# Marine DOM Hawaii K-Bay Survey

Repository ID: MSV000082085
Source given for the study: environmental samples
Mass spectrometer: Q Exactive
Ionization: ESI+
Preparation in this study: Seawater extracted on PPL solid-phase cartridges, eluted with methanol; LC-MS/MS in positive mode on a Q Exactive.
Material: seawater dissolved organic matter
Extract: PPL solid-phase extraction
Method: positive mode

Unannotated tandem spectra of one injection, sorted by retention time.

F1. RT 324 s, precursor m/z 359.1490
mz,intensity
81.070,73
83.049,69
95.049,84
107.085,71
109.065,80
121.065,65
121.101,70
123.080,79
149.096,65
169.101,68
171.117,66
177.091,65
219.102,71
265.143,113
279.122,127
297.133,72
307.117,88
307.153,70
313.142,97
319.116,66
325.128,154
359.148,999

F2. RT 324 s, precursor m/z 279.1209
mz,intensity
81.070,130
95.049,52
99.044,63
107.085,50
109.065,98
123.081,62
133.101,52
145.101,68
149.023,50
149.096,52
159.117,67
173.096,53
187.112,72
191.106,53
201.090,48
219.102,47
233.117,55
233.154,55
261.113,58
261.147,108
262.144,105
279.120,999

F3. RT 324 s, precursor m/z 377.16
mz,intensity
95.049,76
109.065,101
119.085,83
171.117,77
173.096,85
211.113,100
215.107,76
229.122,79
269.154,76
271.133,95
285.148,114
295.132,81
297.148,94
313.143,176
315.159,84
331.154,157
359.149,247
359.188,82
360.143,113
360.186,146
361.166,119
377.158,999

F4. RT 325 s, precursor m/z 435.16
mz,intensity
83.049,127
95.049,84
107.085,87
109.064,94
119.085,93
123.080,85
143.085,84
145.101,97
149.023,91
283.132,83
311.124,98
325.141,88
355.156,117
371.147,96
373.165,165
389.157,87
399.143,99
401.161,130
417.145,134
418.146,95
419.174,121
435.159,999

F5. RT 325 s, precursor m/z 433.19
mz,intensity
95.049,157
107.086,215
109.065,162
121.065,146
123.080,154
135.080,137
145.101,145
149.096,137
151.076,121
163.075,148
165.092,139
173.096,126
187.112,129
189.090,146
203.106,142
215.107,117
369.171,153
397.164,179
415.134,130
415.178,173
416.176,159
433.195,999

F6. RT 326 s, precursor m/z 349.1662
mz,intensity
109.065,142
119.085,138
157.101,165
171.117,200
173.096,163
183.117,140
187.112,126
197.132,126
215.106,124
229.122,145
243.137,144
257.154,158
271.133,138
285.148,279
303.124,135
303.160,163
313.143,195
331.118,136
331.155,352
332.152,207
333.133,166
349.164,999

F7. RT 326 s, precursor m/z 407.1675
mz,intensity
95.049,139
107.085,133
199.112,141
215.107,126
216.175,161
255.138,127
283.133,138
297.148,153
299.163,119
325.143,119
327.158,140
343.154,168
345.170,165
361.166,129
371.150,187
373.126,140
373.165,145
389.159,267
390.154,216
391.138,142
391.182,193
407.168,999

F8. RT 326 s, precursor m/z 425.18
mz,intensity
107.085,431
109.065,545
229.122,482
241.122,435
271.132,434
299.126,445
299.163,482
301.143,520
327.158,642
343.154,436
345.134,629
345.170,682
363.141,652
363.185,509
373.122,601
373.167,669
389.162,458
390.161,464
391.133,999
391.181,983
409.142,644
425.177,594

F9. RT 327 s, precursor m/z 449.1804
mz,intensity
83.049,148
93.070,137
105.070,117
107.086,161
109.065,148
119.086,168
121.101,120
123.080,124
133.101,120
135.081,150
145.101,122
149.096,126
157.101,172
253.122,117
369.170,128
385.163,125
387.180,132
415.136,151
431.171,148
432.166,145
447.347,155
449.181,999

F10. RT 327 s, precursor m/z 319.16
mz,intensity
95.049,348
105.070,377
107.085,400
133.101,371
136.076,518
145.101,430
157.102,398
164.071,999
171.117,414
185.132,368
187.112,374
199.112,538
213.127,414
217.123,380
245.154,378
255.137,628
273.149,861
274.146,404
279.120,715
301.143,755
301.181,366
302.141,592

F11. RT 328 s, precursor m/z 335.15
mz,intensity
145.101,147
157.101,172
159.116,141
161.096,130
164.070,191
171.117,159
173.096,155
187.112,150
201.127,126
215.107,131
227.143,127
229.122,190
243.138,232
271.133,236
289.143,336
290.144,148
317.138,271
317.176,130
318.135,196
318.173,174
319.154,143
335.148,999

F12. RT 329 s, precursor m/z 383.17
mz,intensity
109.065,379
123.080,335
229.124,399
257.153,422
259.133,414
273.148,354
275.127,393
285.148,442
301.143,345
303.122,497
303.158,685
319.153,375
321.133,513
321.169,389
331.116,379
331.154,662
347.150,368
348.151,356
349.128,855
349.165,999
367.135,544
367.178,601

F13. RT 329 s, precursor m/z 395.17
mz,intensity
173.096,351
187.111,324
229.123,346
243.137,333
269.153,368
271.133,377
285.149,379
313.143,358
315.122,454
315.159,630
331.154,502
333.133,354
333.170,397
343.155,526
359.149,424
361.127,502
361.165,861
377.160,736
378.157,392
379.134,503
379.181,569
395.168,999

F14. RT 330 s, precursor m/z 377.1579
mz,intensity
105.070,80
107.086,79
147.081,87
157.101,96
211.112,82
239.144,77
243.138,84
253.121,95
267.139,101
285.149,94
313.143,168
315.158,91
331.154,103
332.154,87
341.139,118
343.154,82
345.136,85
359.150,233
360.145,135
360.183,85
361.166,98
377.158,999

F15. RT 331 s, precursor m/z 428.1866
mz,intensity
95.049,395
107.085,358
109.065,496
189.091,332
241.122,339
255.138,335
287.127,478
301.143,343
305.138,377
315.122,340
329.137,629
329.175,360
333.133,503
347.148,889
351.144,397
365.159,579
375.142,642
375.184,404
387.140,418
393.154,999
394.157,372
411.172,404

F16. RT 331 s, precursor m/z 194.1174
mz,intensity
89.060,17
93.070,26
95.049,17
107.049,54
107.086,50
109.065,16
118.065,35
121.065,27
121.101,35
131.086,19
135.044,614
135.080,69
135.117,23
136.047,57
149.060,24
149.096,49
153.091,23
170.973,17
177.055,22
177.091,40
177.127,21
194.118,999

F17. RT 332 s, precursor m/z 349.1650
mz,intensity
107.085,144
135.080,129
145.101,152
157.101,146
171.117,169
185.096,122
187.112,141
215.107,118
225.128,150
229.122,136
243.137,167
257.154,147
285.114,121
285.148,209
303.159,225
304.157,125
313.143,139
331.117,182
331.155,329
332.152,208
333.168,127
349.164,999

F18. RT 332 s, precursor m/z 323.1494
mz,intensity
105.070,210
109.065,205
115.075,205
119.085,216
157.101,268
171.116,221
213.127,215
217.123,289
231.138,229
243.138,240
245.117,205
259.133,334
261.146,209
277.144,274
287.128,237
289.143,247
305.138,435
305.174,242
306.136,234
306.171,262
307.154,323
323.147,999

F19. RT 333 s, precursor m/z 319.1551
mz,intensity
107.086,141
119.086,140
123.080,131
136.076,176
143.085,143
145.101,136
157.101,170
159.117,163
164.070,197
171.117,173
173.096,141
175.112,130
199.112,162
213.127,190
227.143,174
255.138,241
259.133,161
273.149,213
274.147,135
301.144,362
302.139,212
319.154,999

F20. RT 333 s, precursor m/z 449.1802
mz,intensity
83.049,154
95.049,147
107.086,153
109.065,145
133.101,153
147.081,169
157.101,171
159.081,176
159.117,146
173.096,175
209.133,150
213.128,142
325.143,142
339.159,191
385.164,150
386.162,160
387.180,157
403.174,159
431.168,227
432.170,196
447.347,209
449.180,999

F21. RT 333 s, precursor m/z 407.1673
mz,intensity
109.065,142
157.100,133
171.117,119
199.112,120
241.122,145
255.140,130
257.117,120
283.133,142
297.148,159
301.142,145
325.143,134
327.159,161
343.155,182
345.170,186
361.165,161
373.121,128
373.169,176
389.158,300
390.153,219
391.132,144
391.182,203
407.168,999

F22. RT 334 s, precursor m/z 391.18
mz,intensity
95.049,40
109.065,42
123.080,42
149.024,999
150.027,105
167.034,85
211.112,36
215.107,40
253.122,46
267.138,39
281.153,40
285.148,38
327.159,59
329.137,38
345.171,44
346.168,37
355.152,48
373.127,37
373.165,70
374.163,67
375.146,38
391.174,344

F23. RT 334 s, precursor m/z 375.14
mz,intensity
83.049,81
93.070,72
95.085,79
109.065,126
119.086,88
121.101,77
131.086,76
133.101,85
135.080,132
147.080,105
157.101,99
161.096,77
171.117,76
173.096,91
225.128,84
234.150,118
343.121,73
357.131,133
357.174,119
358.132,76
358.167,99
375.142,999

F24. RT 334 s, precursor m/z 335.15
mz,intensity
81.070,129
107.086,137
145.101,123
157.101,133
159.117,125
173.096,151
187.112,134
225.128,124
229.120,187
243.137,192
257.127,240
271.133,245
285.123,143
289.143,219
299.128,149
303.134,222
317.139,324
317.174,130
318.136,194
318.173,134
319.153,125
335.147,999

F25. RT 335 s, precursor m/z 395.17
mz,intensity
117.055,487
171.117,324
243.138,355
257.117,335
269.154,340
271.133,341
297.148,351
313.143,453
315.122,365
315.159,619
331.154,428
333.134,402
333.169,410
343.155,403
359.150,413
361.127,500
361.166,999
377.160,627
378.153,329
379.132,466
379.179,736
395.167,978

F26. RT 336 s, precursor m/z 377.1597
mz,intensity
107.086,95
133.101,101
147.081,98
173.096,100
187.111,98
197.133,109
199.113,111
225.128,108
229.122,97
243.138,101
267.138,103
271.133,117
297.153,105
313.143,188
315.158,115
331.155,149
341.139,126
359.150,215
360.146,143
360.184,104
361.164,142
377.158,999

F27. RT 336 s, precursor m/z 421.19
mz,intensity
89.060,170
107.086,177
109.065,211
119.086,205
145.101,148
199.112,151
215.107,154
297.148,216
339.160,213
341.140,175
341.176,195
357.170,256
359.149,211
375.181,152
385.165,168
387.139,282
387.189,193
403.136,162
403.179,303
404.175,217
405.151,288
421.191,999

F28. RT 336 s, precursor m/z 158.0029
mz,intensity
78.997,88
97.008,404
106.992,431
125.003,999
125.961,25
128.951,91
135.945,44
146.961,67
148.019,26
153.956,34

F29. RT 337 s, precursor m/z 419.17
mz,intensity
89.060,121
95.086,72
97.065,84
105.070,71
107.086,99
109.065,88
119.085,81
133.101,97
147.080,73
171.117,74
173.096,74
185.097,68
187.112,82
195.117,90
295.131,70
355.155,107
357.169,92
401.156,120
401.200,82
402.158,75
403.178,85
419.168,999

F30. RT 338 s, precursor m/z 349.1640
mz,intensity
81.070,139
107.086,151
123.080,142
145.102,142
157.101,210
159.117,145
171.117,152
201.127,130
211.112,156
213.128,136
229.121,150
243.138,215
257.152,160
271.133,145
285.149,279
303.159,193
313.142,138
315.158,131
331.155,347
332.153,264
333.170,173
349.164,999

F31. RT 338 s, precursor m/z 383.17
mz,intensity
171.117,364
189.091,359
203.106,413
229.123,368
231.138,353
257.154,416
259.133,395
285.148,417
303.122,440
303.159,715
319.154,399
321.133,483
321.170,495
331.117,368
331.154,719
349.128,708
349.165,999
365.159,376
366.161,352
367.134,468
367.179,540
383.171,467

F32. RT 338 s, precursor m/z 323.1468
mz,intensity
119.086,252
133.102,176
145.102,181
159.117,193
161.096,205
171.117,203
173.096,212
189.128,174
213.127,195
217.123,251
231.102,187
231.139,227
259.133,309
261.148,210
277.144,220
287.128,183
289.143,230
305.139,343
306.140,226
306.169,193
307.154,195
323.148,999

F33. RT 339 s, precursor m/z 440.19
mz,intensity
83.049,387
119.086,415
135.080,354
173.097,426
215.107,382
229.123,371
253.122,387
299.127,382
313.143,564
331.154,389
341.141,526
341.176,436
359.149,835
359.188,368
363.144,401
369.171,406
377.158,828
387.140,690
387.188,483
405.150,999
405.194,420
423.161,693

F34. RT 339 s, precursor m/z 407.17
mz,intensity
81.070,143
87.044,166
89.060,140
107.085,160
109.065,139
145.101,165
213.128,146
227.107,146
297.148,179
325.143,155
327.159,188
343.155,225
345.133,145
345.171,245
361.166,158
371.147,198
373.122,167
373.168,279
389.158,242
390.154,178
391.181,215
407.168,999

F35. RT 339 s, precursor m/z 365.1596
mz,intensity
145.101,41
157.102,46
173.096,43
213.128,45
253.155,52
259.133,43
273.149,40
285.149,44
299.122,220
301.143,67
303.159,59
313.143,41
319.154,62
325.100,45
329.141,42
329.170,41
331.154,72
343.113,999
347.149,91
348.146,51
349.165,88
365.158,225

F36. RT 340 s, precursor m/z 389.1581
mz,intensity
81.070,58
93.070,56
107.086,78
109.065,62
119.086,73
121.101,58
131.085,56
133.101,65
135.081,62
157.101,61
189.091,67
211.112,57
241.123,60
309.134,59
325.142,59
325.181,63
343.154,63
371.147,136
371.186,60
372.148,71
372.184,68
389.158,999

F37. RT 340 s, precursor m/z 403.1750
mz,intensity
83.049,61
93.070,90
95.086,69
105.070,73
107.086,73
119.086,87
123.080,74
135.081,97
157.101,64
165.091,62
173.096,63
175.112,71
177.091,67
183.117,67
188.128,85
193.086,64
311.164,66
341.166,82
363.143,74
385.165,122
386.162,90
403.175,999

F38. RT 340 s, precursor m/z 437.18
mz,intensity
89.060,519
117.055,408
133.086,249
135.081,222
173.096,252
215.107,238
267.137,258
311.164,208
313.143,222
315.159,211
339.159,231
355.153,237
357.172,281
373.166,316
375.140,308
375.181,203
385.166,272
403.181,346
419.170,322
421.145,206
421.192,256
437.178,999

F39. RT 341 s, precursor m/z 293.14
mz,intensity
105.070,198
107.086,185
109.065,203
119.086,190
123.081,190
133.101,202
135.081,179
147.081,173
159.117,227
163.075,170
173.096,205
187.112,293
201.128,174
205.122,313
215.107,171
229.122,234
247.133,237
248.128,330
275.128,328
276.125,174
276.160,171
293.137,999

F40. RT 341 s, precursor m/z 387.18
mz,intensity
81.070,156
93.070,142
97.065,162
107.086,165
109.065,178
121.101,157
123.080,135
135.080,147
145.101,143
175.112,136
229.122,136
275.127,150
289.143,160
307.154,252
335.148,278
347.147,176
352.149,168
353.160,405
369.171,143
370.162,172
371.170,143
387.180,999

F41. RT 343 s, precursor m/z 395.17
mz,intensity
109.065,326
215.108,298
229.122,317
243.138,371
257.116,292
269.154,299
271.133,359
285.149,324
297.148,391
315.159,595
331.154,505
333.132,392
333.170,424
343.155,514
359.149,457
361.127,375
361.166,852
377.160,501
378.157,337
379.132,510
379.181,619
395.167,999

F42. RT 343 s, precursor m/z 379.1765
mz,intensity
107.086,183
109.065,172
123.081,172
171.116,177
213.126,183
241.123,219
255.138,206
297.148,178
299.128,189
301.143,176
315.158,239
317.138,222
333.170,199
334.167,176
343.154,241
345.139,174
345.170,252
361.166,375
362.162,247
363.142,275
363.184,203
379.174,999

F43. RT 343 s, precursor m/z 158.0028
mz,intensity
78.997,83
97.008,394
106.992,423
125.003,999
128.951,86
135.945,47
146.961,69
148.019,28
153.956,35

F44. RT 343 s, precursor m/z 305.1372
mz,intensity
107.086,114
119.086,99
138.091,111
145.102,98
157.102,164
159.117,113
171.117,152
173.132,103
175.112,107
185.097,125
185.133,112
199.112,101
213.128,102
217.123,150
241.123,132
245.117,100
259.132,145
259.169,128
287.128,212
287.164,187
288.162,121
305.137,999

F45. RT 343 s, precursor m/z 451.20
mz,intensity
89.060,524
107.086,276
109.065,291
119.086,256
121.101,245
145.102,264
157.102,250
173.096,245
187.111,263
253.122,245
327.158,314
343.154,256
369.169,367
371.148,339
371.189,407
389.157,338
417.148,391
433.187,295
434.185,274
435.158,357
447.349,389
451.200,999

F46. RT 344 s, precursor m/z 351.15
mz,intensity
119.086,494
159.117,457
171.117,412
213.128,456
217.123,471
227.107,415
229.123,460
243.139,466
245.117,426
245.154,409
259.132,431
271.133,430
287.128,566
287.164,454
289.143,594
305.139,428
315.159,533
317.139,830
333.133,741
333.170,686
334.168,530
335.148,999

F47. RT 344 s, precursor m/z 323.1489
mz,intensity
107.086,167
133.101,195
157.102,171
159.117,189
161.097,207
171.117,225
175.112,210
203.107,189
217.122,236
231.138,263
243.138,181
245.117,165
259.133,278
261.149,208
277.142,185
287.128,192
289.143,230
305.138,331
306.136,188
306.173,218
307.153,271
323.148,999

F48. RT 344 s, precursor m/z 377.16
mz,intensity
107.086,86
109.065,86
135.080,85
145.102,95
147.080,86
157.101,91
206.154,142
211.112,86
225.128,85
239.144,86
253.122,93
267.139,94
285.149,104
299.128,85
313.143,195
331.154,147
341.138,108
359.149,234
360.144,137
360.184,90
361.165,145
377.158,999

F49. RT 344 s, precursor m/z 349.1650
mz,intensity
105.070,150
121.065,145
157.101,176
187.112,181
199.113,151
225.127,166
227.107,137
239.144,157
243.138,156
257.153,181
285.118,147
285.149,242
287.164,182
303.159,288
313.143,172
315.159,214
317.149,173
331.154,344
332.153,204
333.132,150
333.170,182
349.164,999

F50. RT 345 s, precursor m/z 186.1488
mz,intensity
79.054,43
81.070,60
88.022,60
91.054,257
93.070,245
95.049,36
95.086,794
96.089,68
100.076,63
109.101,789
110.105,89
112.112,69
119.086,517
120.089,67
134.096,135
136.112,75
137.096,882
138.100,122
154.123,337
155.126,43
163.940,57
186.149,999

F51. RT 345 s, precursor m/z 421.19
mz,intensity
87.044,138
89.060,213
95.049,130
109.065,120
119.086,156
133.086,129
143.086,135
157.102,179
241.123,140
253.123,119
297.148,142
311.164,136
339.159,153
341.137,138
357.171,197
359.149,155
385.164,135
387.139,201
403.180,252
404.173,140
405.147,189
421.188,999

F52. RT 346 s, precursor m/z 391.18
mz,intensity
95.049,46
95.086,34
107.086,65
123.081,34
133.101,40
135.080,33
149.024,999
150.027,77
157.102,39
167.034,102
171.117,36
184.134,36
271.133,35
285.148,41
311.162,41
327.160,51
345.170,46
355.155,42
373.166,78
374.162,58
375.144,37
375.182,34

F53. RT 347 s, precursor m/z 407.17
mz,intensity
89.060,125
97.065,128
145.101,115
171.117,160
173.096,140
216.175,350
255.138,137
283.132,130
297.149,149
301.143,118
327.160,186
343.155,192
344.155,121
345.170,186
361.163,140
371.145,146
373.169,159
389.156,230
390.154,141
391.137,125
391.179,224
407.168,999

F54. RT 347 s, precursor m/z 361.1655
mz,intensity
83.049,73
95.086,82
107.086,72
109.065,83
119.086,77
143.086,70
147.080,78
149.096,72
157.102,96
166.123,76
173.096,73
216.142,87
241.122,98
255.138,83
269.153,99
297.149,112
315.159,133
325.143,94
343.116,70
343.154,212
344.153,86
361.163,999

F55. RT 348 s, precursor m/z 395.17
mz,intensity
107.086,366
225.129,389
229.122,436
257.117,379
269.153,492
271.133,376
285.149,446
301.143,401
313.143,340
315.159,807
317.139,382
331.155,527
333.133,455
333.169,619
343.155,717
361.127,508
361.166,971
377.159,494
378.156,359
379.133,435
379.180,789
395.166,999

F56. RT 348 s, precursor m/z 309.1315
mz,intensity
81.070,545
109.065,550
121.101,300
145.101,341
147.081,297
157.102,301
159.117,434
161.096,326
187.112,411
217.123,466
219.138,296
229.122,350
231.101,307
245.117,382
245.153,330
275.128,344
277.144,407
291.123,403
291.159,522
292.156,466
293.138,475
309.131,999

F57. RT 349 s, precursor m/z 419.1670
mz,intensity
81.070,96
89.060,162
95.049,96
107.085,103
109.064,101
119.085,99
123.080,99
131.085,97
133.086,124
135.080,102
149.096,97
161.096,97
163.074,96
173.095,103
185.096,106
191.142,112
216.174,98
355.153,110
357.167,114
401.155,213
402.156,108
419.166,999

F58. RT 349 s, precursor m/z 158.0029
mz,intensity
78.997,87
90.948,21
97.008,401
106.992,433
125.003,999
128.951,90
135.945,43
146.961,60
148.019,29
153.956,31

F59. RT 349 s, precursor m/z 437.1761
mz,intensity
89.060,431
123.081,273
145.101,256
229.123,236
241.122,284
255.138,246
267.137,287
311.164,278
313.142,261
339.159,295
355.155,288
357.170,459
373.166,324
375.183,454
385.166,419
401.159,265
403.135,271
403.178,661
419.166,321
421.147,321
421.187,334
437.174,999

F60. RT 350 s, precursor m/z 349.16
mz,intensity
107.086,103
119.086,96
145.102,123
157.101,101
171.117,112
173.096,92
183.117,101
229.123,112
243.137,99
257.153,119
271.133,96
285.148,211
287.164,83
303.159,161
313.143,98
313.180,81
331.154,243
331.191,84
332.153,141
333.133,95
333.170,123
349.164,999
